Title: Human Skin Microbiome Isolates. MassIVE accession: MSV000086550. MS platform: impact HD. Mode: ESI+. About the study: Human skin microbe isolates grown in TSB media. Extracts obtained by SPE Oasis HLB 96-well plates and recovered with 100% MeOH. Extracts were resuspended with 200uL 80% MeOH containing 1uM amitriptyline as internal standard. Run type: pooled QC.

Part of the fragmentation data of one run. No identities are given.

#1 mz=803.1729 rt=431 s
DOMINANT (>20%)	359.0476	467.0976	468.0985	541.1183	542.1187	543.1168
INTERMEDIATE (5-20%)	136.9753	285.0257	360.0484	361.0468	469.0963	544.1180	615.1393
MINOR (<5%)	616.1397

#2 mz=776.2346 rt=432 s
DOMINANT (>20%)	223.0468	284.9969	299.0499	355.0609	356.0613	357.0594	359.0196	371.0923	429.0837
INTERMEDIATE (5-20%)	225.0266	281.0385	300.0507	341.0085	360.0199

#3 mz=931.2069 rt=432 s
DOMINANT (>20%)	781.1896	782.1906	783.1900	784.1899	931.2095
INTERMEDIATE (5-20%)	359.0488	467.0969	468.0980	541.1161	542.1208	543.1189	785.1866	803.1723	804.1709

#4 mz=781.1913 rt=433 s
DOMINANT (>20%)	781.1906
MINOR (<5%)	223.0470	281.0376	284.9972	299.0507	300.0506	301.0482	355.0612	356.0616	357.0591	359.0199	360.0203	361.0177	431.0796

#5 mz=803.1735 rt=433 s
DOMINANT (>20%)	359.0484	467.0977	468.0985	469.0962	541.1183	542.1191	543.1168
INTERMEDIATE (5-20%)	136.9762	285.0251	360.0490	361.0462	470.0947	544.1172	615.1388

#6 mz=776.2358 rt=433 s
DOMINANT (>20%)	223.0469	284.9976	299.0502	355.0612	356.0616	357.0592	359.0198	371.0925	429.0821
INTERMEDIATE (5-20%)	225.0273	281.0388	300.0511	341.0081	360.0206

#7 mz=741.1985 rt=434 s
DOMINANT (>20%)	149.0218	167.0341	225.0261	239.0794	281.0385	299.0504	300.0504	359.0194	415.0295
INTERMEDIATE (5-20%)	147.0419	341.0089	344.9670	355.0602	360.0191

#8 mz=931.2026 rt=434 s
DOMINANT (>20%)	359.0481	781.1908	782.1915	783.1898	784.1888	931.2109
INTERMEDIATE (5-20%)	285.0261	467.0976	468.0978	541.1177	542.1213	543.1183	785.1888	803.1729

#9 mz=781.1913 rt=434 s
DOMINANT (>20%)	781.1906
MINOR (<5%)	223.0469	281.0391	284.9977	299.0507	300.0515	301.0480	355.0615	356.0617	357.0592	358.0593	359.0210	360.0202	361.0179

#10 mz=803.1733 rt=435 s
DOMINANT (>20%)	359.0482	467.0974	468.0984	541.1184	542.1192	543.1172
INTERMEDIATE (5-20%)	136.9762	285.0256	360.0488	361.0467	469.0955	470.0963	544.1173	615.1395

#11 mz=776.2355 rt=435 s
DOMINANT (>20%)	223.0470	284.9974	299.0504	355.0613	356.0615	357.0590	359.0195	371.0930	429.0824
INTERMEDIATE (5-20%)	225.0274	281.0384	300.0507	341.0078	360.0202

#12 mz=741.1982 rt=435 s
DOMINANT (>20%)	149.0218	167.0342	225.0267	239.0800	281.0383	299.0501	300.0515	359.0195	415.0303
INTERMEDIATE (5-20%)	147.0421	301.0486	341.0088	355.0612	360.0213

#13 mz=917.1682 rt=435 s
DOMINANT (>20%)	781.1908	782.1913	783.1899	784.1896
INTERMEDIATE (5-20%)	541.1167	785.1891
MINOR (<5%)	359.0481	467.0963	468.0970	542.1163	786.1964

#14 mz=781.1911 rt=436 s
DOMINANT (>20%)	781.1908
MINOR (<5%)	223.0472	281.0379	284.9976	285.9983	299.0507	300.0517	301.0483	355.0609	356.0612	357.0591	359.0197	360.0206	361.0180

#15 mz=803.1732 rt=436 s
DOMINANT (>20%)	359.0482	467.0976	468.0984	469.0961	541.1184	542.1192	543.1169
INTERMEDIATE (5-20%)	136.9760	285.0257	360.0488	361.0464	470.0962	544.1161	615.1381

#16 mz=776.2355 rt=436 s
DOMINANT (>20%)	223.0467	284.9972	299.0503	355.0609	356.0616	357.0594	359.0196	371.0929
INTERMEDIATE (5-20%)	225.0267	281.0381	300.0511	341.0082	360.0199	429.0825

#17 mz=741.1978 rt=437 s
DOMINANT (>20%)	149.0217	167.0339	239.0797	281.0384	299.0499	300.0508	359.0207	415.0305
INTERMEDIATE (5-20%)	221.0673	225.0267	301.0472	341.0095	344.9673	360.0201

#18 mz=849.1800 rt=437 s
DOMINANT (>20%)	285.0253	359.0482	467.0974	468.0984	541.1185	542.1193	543.1179	781.1915	782.1906	783.1892
INTERMEDIATE (5-20%)	360.0488	469.0969	544.1172	784.1905

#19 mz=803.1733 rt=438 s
DOMINANT (>20%)	359.0484	467.0975	468.0982	469.0971	541.1187	542.1196	543.1171
INTERMEDIATE (5-20%)	136.9763	285.0255	360.0491	361.0471	470.0961	544.1172	615.1410

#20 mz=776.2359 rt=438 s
DOMINANT (>20%)	223.0469	284.9970	299.0507	355.0611	356.0617	357.0584	359.0205	371.0932	429.0828
INTERMEDIATE (5-20%)	225.0264	281.0387	300.0503	341.0091	360.0209

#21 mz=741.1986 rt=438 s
DOMINANT (>20%)	149.0212	167.0344	225.0263	239.0775	281.0397	299.0494	300.0508	359.0197	360.0185	415.0297
INTERMEDIATE (5-20%)	301.0503	341.0098	344.9666	355.0609

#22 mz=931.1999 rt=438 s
DOMINANT (>20%)	781.1889	931.2102
INTERMEDIATE (5-20%)	541.1158	782.1912	783.1885	929.2272
MINOR (<5%)	355.0590	359.0489	467.0990	468.1013	542.1218	543.1165	784.1823	785.1949

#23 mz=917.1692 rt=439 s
DOMINANT (>20%)	781.1917	782.1937	783.1890	784.1880
INTERMEDIATE (5-20%)	785.1833
MINOR (<5%)	134.9957	359.0500	467.0981	541.1154	542.1160	786.1849	803.1695	917.1669

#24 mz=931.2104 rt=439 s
DOMINANT (>20%)	931.2107
INTERMEDIATE (5-20%)	929.2241
MINOR (<5%)	224.0468	299.0504	355.0637	359.0509	429.0777	430.0827	467.0947	541.1166	781.1887	782.1962	783.1941	784.1865

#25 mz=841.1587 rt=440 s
DOMINANT (>20%)	841.1600
MINOR (<5%)	240.9530	329.1377	356.0639	477.0095	685.4326	687.4611	702.0595	707.1721	781.1954	782.1937	783.1882	784.1875	839.5649

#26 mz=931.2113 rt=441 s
DOMINANT (>20%)	931.2112
INTERMEDIATE (5-20%)	929.2332
MINOR (<5%)	299.0496	300.0518	355.0634	356.0648	357.0618	359.0513	429.0794	430.0872	467.0958	781.1933	782.1909	783.1885

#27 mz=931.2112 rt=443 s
DOMINANT (>20%)	931.2116
INTERMEDIATE (5-20%)	929.2344
MINOR (<5%)	200.9351	223.0413	240.9562	299.0520	355.0618	356.0645	430.0798	467.0974	781.1937	783.1838	913.2079	915.1901

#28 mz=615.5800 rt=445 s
DOMINANT (>20%)	615.5795
MINOR (<5%)	172.9612	176.9905	184.8696	214.9540	334.8694	557.4979	612.3993	613.3505	613.4083	613.5168

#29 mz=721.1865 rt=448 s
DOMINANT (>20%)	685.4371	721.1873
INTERMEDIATE (5-20%)	237.0630
MINOR (<5%)	239.0594	299.0502	300.0544	301.0485	355.0604	356.0649	357.0607	361.0180	431.0801	519.2552	686.4448

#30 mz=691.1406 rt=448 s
DOMINANT (>20%)	691.1382
INTERMEDIATE (5-20%)	687.4432	688.4495
MINOR (<5%)	104.9639	184.8680	223.0470	299.0481	311.2810	356.0608	357.0609	553.4612	689.1724	689.4478	689.5007
